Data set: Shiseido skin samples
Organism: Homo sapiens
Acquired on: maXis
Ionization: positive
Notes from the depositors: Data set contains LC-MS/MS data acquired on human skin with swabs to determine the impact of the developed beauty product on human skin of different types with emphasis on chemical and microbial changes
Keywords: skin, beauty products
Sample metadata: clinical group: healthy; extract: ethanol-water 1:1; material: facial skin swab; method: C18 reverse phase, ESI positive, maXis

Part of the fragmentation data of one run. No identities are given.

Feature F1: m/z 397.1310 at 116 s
m/z	149.0194	190.0410	205.0934	237.0615	255.0191	263.0766	264.0842	301.8648	307.1023	307.2029	337.1011	341.1924	351.1321	352.1323	353.1374	368.8718	369.3465	395.2049
Int.	4	6	6	7	6	15	5	6	23	6	5	4	100	17	5	4	8	4

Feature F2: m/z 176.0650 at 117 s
m/z	87.0431	110.0325	113.0365	116.9739	126.0434	154.0581	156.9631	158.9627	158.9951	159.9674	176.0688
Int.	11	8	9	8	8	19	7	10	6	5	100

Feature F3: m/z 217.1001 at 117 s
m/z	84.9607	141.1660	157.0817	158.0921	197.1227	215.0951	217.1029
Int.	5	5	6	5	2	5	100

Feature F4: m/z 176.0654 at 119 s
m/z	100.9324	106.9899	132.0393	137.0469	141.0482	145.0162	153.0526	154.0563	156.9603	158.9721	171.0081	176.0690
Int.	5	3	4	4	8	4	5	28	5	4	5	100

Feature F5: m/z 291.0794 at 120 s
m/z	101.0603	123.0433	139.0372	157.0829	158.0933	165.0532	181.0656	206.9906	212.9182	223.0943	225.8257	234.9507	236.0780	243.0430	272.0447	273.0916	274.0621	291.0783
Int.	37	82	85	27	35	56	23	26	27	34	29	23	26	38	29	38	23	100

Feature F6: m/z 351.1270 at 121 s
m/z	171.1125	175.0279	245.0688	253.0431	255.0467	285.1063	287.8457	291.2230	301.0059	307.1083	310.1111	312.9149	313.1963	316.8730	324.8766	348.9394	349.1835
Int.	87	54	24	58	19	64	67	73	24	100	50	68	34	76	73	73	88

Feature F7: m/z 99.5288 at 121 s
m/z	99.0026	100.0208
Int.	100	34

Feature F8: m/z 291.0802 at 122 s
m/z	128.9826	139.0384	157.0792	159.0351	161.0592	165.0556	166.0597	179.0670	189.0526	207.0624	215.8865	231.0634	238.8830	245.0755	264.0726	278.9268	289.1295	291.0812
Int.	16	100	21	17	15	32	16	11	19	15	23	16	16	12	18	30	44	89

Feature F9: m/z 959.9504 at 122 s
m/z	619.0920	648.7221	653.3319	657.9473	685.7047	734.8311	770.6931	782.1741	785.6771	821.3532	841.0533	902.0315	903.0250	927.8702	957.9861	959.9622
Int.	28	25	23	20	19	16	14	22	40	15	6	22	15	20	13	100

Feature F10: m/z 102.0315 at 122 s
m/z	84.9591	90.5259
Int.	100	25

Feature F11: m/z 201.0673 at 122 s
m/z	112.1311	154.1226	155.1259	159.9687	164.9663	166.9671	166.9899	167.0637	174.9793	183.0311	184.9700	201.0706
Int.	11	51	27	14	9	8	2	8	5	11	22	100

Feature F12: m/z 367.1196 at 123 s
m/z	171.0336	189.0385	207.0579	233.0669	251.0768	277.0937	321.1214	322.1235	359.3959
Int.	4	10	3	8	8	21	100	7	2

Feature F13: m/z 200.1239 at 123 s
m/z	95.0849	112.1134	154.1227	155.0993	164.9692	175.9699	178.9801	181.0448	200.1268
Int.	28	53	100	9	9	9	4	9	54

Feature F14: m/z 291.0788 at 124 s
m/z	123.0435	124.0497	139.0377	151.0349	152.0416	165.0544	181.0450	194.9044	207.0652	213.9243	215.0363	230.1715	249.0878	264.0772	266.9176	274.8988	289.1263
Int.	31	10	100	13	15	7	5	8	17	10	10	9	7	7	10	8	15

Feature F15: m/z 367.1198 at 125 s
m/z	118.0948	189.0422	190.0467	207.0540	233.0683	251.0808	277.0942	278.0998	295.1019	321.0738	321.1209	322.1232	323.1220	365.1517
Int.	3	8	3	8	11	13	15	2	3	4	100	8	3	2

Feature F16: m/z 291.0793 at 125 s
m/z	123.0428	130.8911	139.0387	140.0367	147.0435	152.0647	153.0521	162.0722	165.0534	177.0539	205.0830	207.0639	248.0084	258.0462	273.0731	273.0931	274.0744	289.1237
Int.	60	5	100	10	7	8	4	6	33	6	6	6	9	7	8	6	8	9

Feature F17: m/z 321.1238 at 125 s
m/z	95.0847	173.0306	198.1016	201.0044	214.9222	248.9049	251.0733	251.0933	256.9140	276.9301	277.0861	294.9424	302.9134	307.0983	316.1286	317.6589	319.1082	321.1279
Int.	3	4	4	1	5	3	2	2	2	4	6	3	2	2	1	1	2	100

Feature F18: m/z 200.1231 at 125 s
m/z	95.0862	112.1146	113.1052	154.1207	154.1539	155.0771	155.1262	156.9927	157.1913	158.9691	176.9712	181.0833	183.0739	200.1263
Int.	15	9	7	65	8	9	6	4	3	9	9	8	8	100

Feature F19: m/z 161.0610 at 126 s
m/z	84.9585	95.0214	98.9722	100.9957	117.0379	119.9553	125.9818	126.0428	131.9692	135.0518	139.0188	139.0505	141.9551	143.0644	143.9957	145.0152	148.0542	161.0637
Int.	4	3	1	1	4	2	5	22	2	3	2	24	1	1	5	2	9	100

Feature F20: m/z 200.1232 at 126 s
m/z	95.0826	112.1129	140.1070	154.1209	155.1181	177.9518	181.0127	182.9786	183.9791
Int.	15	20	5	100	4	5	6	4	4

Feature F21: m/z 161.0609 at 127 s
m/z	95.0246	100.9902	113.0346	117.0392	118.9987	120.9819	125.9836	126.0418	126.1241	139.0244	139.0501	140.0531	143.9913	145.0186	148.0536	158.7984	161.0635
Int.	2	5	2	8	2	1	1	12	1	2	22	2	4	6	7	1	100

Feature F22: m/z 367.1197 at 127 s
m/z	189.0426	207.0501	233.0642	251.0784	277.0943	278.0942	321.1218	322.1252	323.1268	361.9168
Int.	4	4	10	8	13	4	100	15	3	3

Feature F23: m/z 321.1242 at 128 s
m/z	80.9494	92.0571	123.0218	136.0773	139.9986	158.1179	175.0375	214.9226	221.9266	223.1252	223.9369	251.0788	260.9165	267.1850	274.0965	293.9264	303.0771	319.1330
Int.	60	43	42	36	45	47	51	100	40	40	52	31	45	33	31	49	41	54

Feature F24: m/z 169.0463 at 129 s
m/z	150.9751	151.0697	151.9842
Int.	95	100	98

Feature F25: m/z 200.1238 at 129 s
m/z	139.0509	140.9685	154.1233	155.9710	158.1161	159.9668	166.0166	176.0355	178.0770	181.9850	182.9734	198.0854
Int.	69	53	62	44	27	43	31	17	79	100	58	64

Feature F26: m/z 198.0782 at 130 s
m/z	119.0314	124.9841	125.0982	132.0414	137.0142	145.0507	154.0547	158.9707	163.0201	167.0679	174.9813	176.0682	177.0636	178.9764	181.9861	190.0024
Int.	10	2	9	8	7	25	8	12	2	10	15	100	10	7	11	7

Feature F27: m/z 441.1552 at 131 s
m/z	219.0574	220.0585	263.0789	289.0940	307.1068	333.1150	351.1278	352.1249	371.1641	395.1577	395.2293	396.1621	397.1643	397.3797
Int.	7	2	12	3	6	2	7	4	2	100	4	21	5	3

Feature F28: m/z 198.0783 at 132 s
m/z	106.9553	130.9897	132.0405	145.0138	154.0533	163.0268	167.0654	174.9744	176.0668	176.9764	178.9794	181.2180	189.0363	198.0821
Int.	2	2	2	3	10	2	3	2	31	2	2	2	2	100

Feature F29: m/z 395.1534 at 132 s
m/z	210.9103	219.0470	237.0608	260.0072	263.0899	301.9224	303.8658	307.1000	347.8408	351.1330	352.1261	353.0978	378.8962	393.3134
Int.	77	96	40	50	85	77	72	55	48	100	59	25	87	12

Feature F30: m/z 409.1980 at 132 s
m/z	222.9312	298.8481	308.9032	314.8559	320.8929	322.8961	332.8391	341.2545	348.1760	353.9222	354.8855	363.1223	368.8933	369.1272	370.8684	380.8618	397.8368	398.0567
Int.	60	39	51	54	36	41	55	28	100	48	60	31	35	30	31	30	33	57

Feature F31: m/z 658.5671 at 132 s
m/z	130.0842	176.0693	198.0805	199.0898	261.1266	304.2110	307.1065	315.1516	367.9349	417.0771	439.3332	485.9796	488.8060	507.2699	540.0500	552.3871	570.7497	584.2585
Int.	10	10	100	12	12	9	10	11	15	7	11	9	8	9	9	10	12	14

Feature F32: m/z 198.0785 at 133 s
m/z	100.9870	114.9826	123.0351	139.0498	145.0219	145.0467	154.0541	156.0483	159.0303	163.0266	171.0277	174.9689	176.0696	183.1182	189.0728	194.9771	198.0814
Int.	1	1	1	3	1	1	8	1	1	1	1	1	19	1	1	1	100

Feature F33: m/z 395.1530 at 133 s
m/z	196.9111	207.0807	219.0449	245.0724	268.0887	272.8293	307.1099	337.9763	341.8807	346.2984	350.8565	351.1310	358.0248	374.8651	393.3026
Int.	49	20	12	30	40	69	100	47	44	28	48	60	52	44	43

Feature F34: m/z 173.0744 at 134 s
m/z	114.0882	131.9716	132.0187	133.9761	156.9706	173.0761
Int.	6	51	24	40	10	100

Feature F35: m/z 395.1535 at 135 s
m/z	166.0261	191.1100	196.1018	205.0903	221.0029	237.0655	263.0807	271.0393	283.8411	289.1014	290.1183	307.1068	326.6802	351.0825	352.1333	366.1319	378.3419	393.1708
Int.	58	74	60	49	56	52	49	65	55	57	66	100	53	83	48	48	57	100

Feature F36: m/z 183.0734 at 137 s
m/z	97.9672	100.9878	104.0270	119.0672	130.0466	139.0528	142.9797	145.0185	148.0532	156.1390	159.9695	161.0642	162.0640	163.0264	177.9779	181.0399	181.1544	183.0766
Int.	1	1	2	1	1	7	1	1	1	1	1	28	1	2	1	3	1	100

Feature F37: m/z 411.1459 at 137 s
m/z	189.0430	205.9739	207.0508	215.0516	233.0710	233.1062	251.0818	260.0997	277.0923	299.8395	314.8687	321.1236	323.1344	330.8445	365.1477	366.1500	367.1576
Int.	4	2	4	2	8	2	5	2	11	3	2	11	3	2	100	21	3

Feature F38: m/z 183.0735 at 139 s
m/z	97.9684	106.9447	108.0345	117.0394	126.0443	131.0353	133.9778	139.0507	141.9579	145.0132	148.0590	152.0603	159.9691	160.0556	161.0632	162.0705	163.0271	183.0772
Int.	1	1	1	1	2	1	1	8	1	1	1	1	2	1	23	1	1	100

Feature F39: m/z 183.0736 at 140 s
m/z	97.9678	113.9601	117.0352	119.0025	128.9381	130.9588	139.0505	145.0164	148.0564	151.0640	159.9696	160.0127	160.9647	161.0639	162.0610	172.9632	177.9733	183.0772
Int.	1	1	1	1	1	1	7	4	3	2	3	1	1	29	1	1	1	100

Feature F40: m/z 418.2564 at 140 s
m/z	101.0599	133.0853	145.0835	177.1088	195.1234	239.1481	401.2374	402.2392	403.2396
Int.	5	12	8	2	3	2	100	19	3

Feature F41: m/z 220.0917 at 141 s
m/z	145.0466	152.0560	154.0564	155.0554	157.9714	161.0604	163.0233	169.0392	175.0612	176.0687	177.0676	189.0410	189.0663	193.0366	198.0823	199.0851	207.0505	220.0945
Int.	2	1	4	1	1	2	1	1	1	9	2	2	1	1	19	3	3	100

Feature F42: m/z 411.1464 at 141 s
m/z	183.0780	189.0407	190.0965	207.0544	220.0905	228.9340	233.0653	251.0814	260.9218	321.1282	322.1255	325.8786	365.1497	366.1564	367.1564	375.8815	388.8924	409.1897
Int.	9	23	8	12	8	10	11	17	9	17	19	9	100	12	10	9	9	9

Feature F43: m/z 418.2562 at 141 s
m/z	89.0579	101.0600	133.0863	145.0843	177.1135	189.1075	357.2074	401.2369	402.2404	403.2415
Int.	3	3	5	4	3	3	2	100	20	3

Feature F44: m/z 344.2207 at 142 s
m/z	89.0583	98.9757	99.0434	105.0357	133.0853	157.1129	164.0732	171.1009	177.1111	222.0898	235.0831	240.1515	248.9445	290.1819	327.2021	327.2444	328.2010	337.1662
Int.	9	7	6	6	17	5	5	6	9	8	5	6	7	5	100	6	17	10

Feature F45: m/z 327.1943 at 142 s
m/z	89.0604	132.0975	133.0830	134.0889	157.0820	187.0883	205.1044	224.9800	278.8946	278.9202	287.9792	327.1982
Int.	72	30	82	30	19	20	25	25	8	5	29	100

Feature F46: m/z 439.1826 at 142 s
m/z	99.9863	157.0734	233.0760	284.8665	302.8841	306.3649	323.0048	330.1591	344.8651	345.0716	351.1250	368.8816	380.9414	390.8329	394.9650	395.1768	437.1970	439.1865
Int.	9	5	6	1	10	8	8	3	4	6	6	6	7	5	6	5	11	100

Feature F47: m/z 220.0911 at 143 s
m/z	145.0131	145.0497	149.0097	154.0555	163.0202	167.0691	176.0719	182.9760	189.0429	193.0377	198.0837	199.0823	200.0811	207.0524	208.0567	212.9246
Int.	14	23	6	37	6	44	100	10	16	10	46	12	17	33	12	14

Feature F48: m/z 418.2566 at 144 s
m/z	89.0605	101.0596	133.0829	145.0880	177.1077	189.1159	195.1231	251.1480	401.2375	402.2422	403.2359
Int.	3	3	12	2	5	2	3	4	100	18	3

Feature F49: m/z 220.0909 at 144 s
m/z	95.0812	145.0540	154.0551	167.0646	174.0704	176.0635	189.0868	191.0558	198.0832	202.9790	207.0475	215.9091
Int.	13	28	36	100	25	16	21	34	55	12	14	6

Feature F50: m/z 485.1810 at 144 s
m/z	175.0257	203.0523	251.0784	263.0886	277.0924	289.0965	332.8708	395.1656	395.2231	396.1612	428.8534	431.1408	439.1830	440.1985	440.6959	441.1854	448.8601	464.8752
Int.	5	5	5	4	5	5	7	13	7	5	6	4	100	13	7	12	5	8

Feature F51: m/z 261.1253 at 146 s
m/z	125.0607	145.0803	196.9726	205.2009	212.0762	214.9435	218.9329	234.9487	254.9880	261.1283
Int.	7	6	10	4	3	10	8	8	9	100

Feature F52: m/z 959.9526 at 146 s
m/z	154.9978	311.1179	480.1976	512.7393	633.7111	683.7939	698.7208	741.8904	742.4045	836.0297	941.0779	957.9787
Int.	59	18	77	54	29	48	24	14	69	33	100	62

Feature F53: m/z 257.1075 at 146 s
m/z	114.0338	133.0840	133.1037	138.0440	160.0555	176.0606	182.0662	193.0132	207.0452	213.0877	226.9351	238.9174	239.1532	240.1458	241.1613	255.1516	257.1104
Int.	27	14	8	35	31	19	24	31	20	23	4	25	50	21	14	26	100

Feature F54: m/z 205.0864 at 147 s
m/z	81.0691	117.0376	139.0504	145.0183	148.0552	161.0634	163.0285	174.0711	183.0776	184.0774	189.0402	205.0899
Int.	1	1	3	2	1	17	2	1	27	1	3	100

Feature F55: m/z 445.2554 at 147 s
m/z	89.0589	101.0601	133.0850	134.0870	145.0860	151.0990	177.1096	189.1082	190.1151	195.1214	233.1336	239.1508	251.1465	295.1753	357.2142	371.2209	409.1744	427.2614
Int.	35	27	100	14	66	14	52	36	17	38	16	24	22	24	11	15	22	12

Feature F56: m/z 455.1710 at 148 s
m/z	189.0381	190.0987	203.0503	207.0620	208.0582	233.0675	251.0795	259.0786	275.9045	277.0986	303.1056	321.1229	365.1473	366.1484	409.1740	410.1737	411.1717	453.2306
Int.	7	3	2	4	2	16	11	2	2	12	4	5	4	3	100	18	3	4

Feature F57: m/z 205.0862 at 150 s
m/z	139.0468	161.0620	163.0255	170.9609	183.0781	184.0803	185.1910	189.0420
Int.	7	45	100	28	87	47	10	33

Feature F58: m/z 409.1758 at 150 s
m/z	251.0753	292.9172	296.8393	306.1584	315.8553	319.0231	331.0594	343.8405	346.0426	350.4172	363.3607	371.8730	388.8984	394.2011	406.8173	407.1888	407.2576	409.1808
Int.	11	20	16	19	18	15	9	16	17	24	23	9	31	15	17	85	19	100

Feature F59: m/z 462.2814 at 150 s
m/z	89.0575	133.0864	177.1108	178.1110	189.1095	221.1389	233.1351	240.1459	251.1436	295.1786	332.8554	353.1389	357.2137	428.8476	445.2630	446.2662	447.2654
Int.	3	14	4	2	2	3	3	2	4	4	2	3	3	2	100	23	8

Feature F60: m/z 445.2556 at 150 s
m/z	89.0581	101.0600	133.0846	134.0894	145.0805	151.0941	177.1092	189.1095	195.1217	214.1044	239.1511	265.1419	266.1473	283.1778	295.1793	339.1951	401.2413	427.2520
Int.	17	16	100	11	10	17	57	38	16	13	14	37	16	11	13	13	12	11

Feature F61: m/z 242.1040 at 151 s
m/z	139.0481	145.0514	152.1005	154.0557	160.0661	167.0629	172.9889	174.0687	176.0647	187.0287	189.0764	190.0854	198.0860	219.0480	220.0937	221.1653	224.9793	233.0673
Int.	10	21	10	17	9	63	8	15	18	9	47	9	51	8	100	8	8	14

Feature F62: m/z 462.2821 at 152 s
m/z	87.0473	89.0596	101.0571	107.0661	131.0654	133.0860	177.1151	189.1121	239.1484	347.2061	385.8759	401.2427	419.8021	445.2629	445.3507	446.2657	446.9361	447.2682
Int.	4	12	4	3	3	10	8	5	7	3	3	3	3	100	3	30	3	6

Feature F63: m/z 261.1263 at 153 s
m/z	173.1358	181.1834	189.0182	189.0960	223.0217	244.1546	251.0923	261.1294
Int.	5	7	6	3	3	14	14	100

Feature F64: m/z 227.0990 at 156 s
m/z	113.0177	127.0731	138.0444	139.0517	160.0630	161.0401	161.0609	180.0147	183.0790	189.0446	204.9995	205.0911	206.0923	207.0489	209.1535	218.0979	220.0697	225.0410
Int.	12	15	15	15	15	12	25	11	46	32	12	100	11	15	17	18	10	12

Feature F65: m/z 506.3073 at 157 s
m/z	89.0597	101.0604	133.0844	145.0840	177.1100	189.1085	233.1371	239.1490	283.1822	437.2416	445.2652	489.2901	490.2916	491.3063
Int.	5	3	12	3	16	7	4	5	2	3	3	100	21	5

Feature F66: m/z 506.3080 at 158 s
m/z	133.0882	163.0915	177.1120	233.0898	237.0030	251.1452	283.1711	295.1700	311.8965	401.2366	448.2283	489.2876	489.3921	489.4528	490.2898	498.4939
Int.	6	3	8	2	2	3	2	2	2	3	2	100	2	2	21	4

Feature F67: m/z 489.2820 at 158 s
m/z	89.0592	101.0522	119.0603	133.0865	175.0961	177.1117	177.1353	189.1226	195.1274	233.1624	239.1549	251.1437	321.1959	357.1971	417.8729	444.9069	445.2630	471.2852
Int.	23	14	14	100	15	66	15	14	21	19	21	14	14	17	13	16	23	19

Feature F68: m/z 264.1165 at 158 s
m/z	145.0514	146.0608	152.0576	157.0853	167.0672	174.0683	176.0646	189.0753	191.0330	205.1253	207.0517	211.0861	226.1030	226.9576	233.9142	237.0548	242.1024	254.0945
Int.	13	16	16	18	79	14	15	100	13	14	21	27	15	14	14	12	10	12

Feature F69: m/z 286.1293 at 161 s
m/z	119.0013	167.0629	175.0645	189.0417	189.0801	198.0836	207.0523	210.0852	211.0486	211.0891	219.0500	220.0952	233.0672	237.0648	242.1102	263.0698	264.1212	274.9420
Int.	9	14	7	14	17	20	30	9	10	11	18	15	14	18	38	9	100	7

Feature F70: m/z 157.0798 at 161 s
m/z	102.9678	124.9701	125.0124	157.0831
Int.	3	4	4	100

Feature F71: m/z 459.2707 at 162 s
m/z	87.0435	89.0590	90.0613	131.0687	133.0849	134.0889	175.0974	177.1113	178.1175	221.1381	239.1464	265.1632	283.1729	309.1907	327.2001	353.2173	371.2243	415.2531
Int.	3	45	2	5	100	13	3	71	8	30	8	6	12	3	11	2	10	16

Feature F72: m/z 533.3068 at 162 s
m/z	89.0585	133.0843	134.0854	145.0817	177.1124	189.1114	215.1257	221.1324	239.1445	283.1566	283.1814	327.2040	339.1988	427.2771	443.0685	482.3758	490.2759	500.2690
Int.	45	100	23	20	68	50	11	16	19	12	16	11	18	12	12	13	12	11

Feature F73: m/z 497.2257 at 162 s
m/z	121.0368	179.0683	232.9233	247.9333	332.1724	344.9757	367.2709	370.8830	382.9920	398.9785	408.1638	419.1190	437.2454	451.6749	453.2913	485.8573	495.1663	495.2397
Int.	9	9	7	7	11	17	7	10	13	10	7	6	6	19	14	9	8	100

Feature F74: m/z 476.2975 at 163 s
m/z	90.0623	133.0845	135.1037	149.0612	221.1373	239.1483	260.1060	261.1053	266.1709	286.1439	371.2272	372.1477	387.8528	415.2588	459.2802	459.3488	460.2889	474.2315
Int.	5	32	6	5	5	5	7	6	5	6	5	5	5	9	100	5	18	17
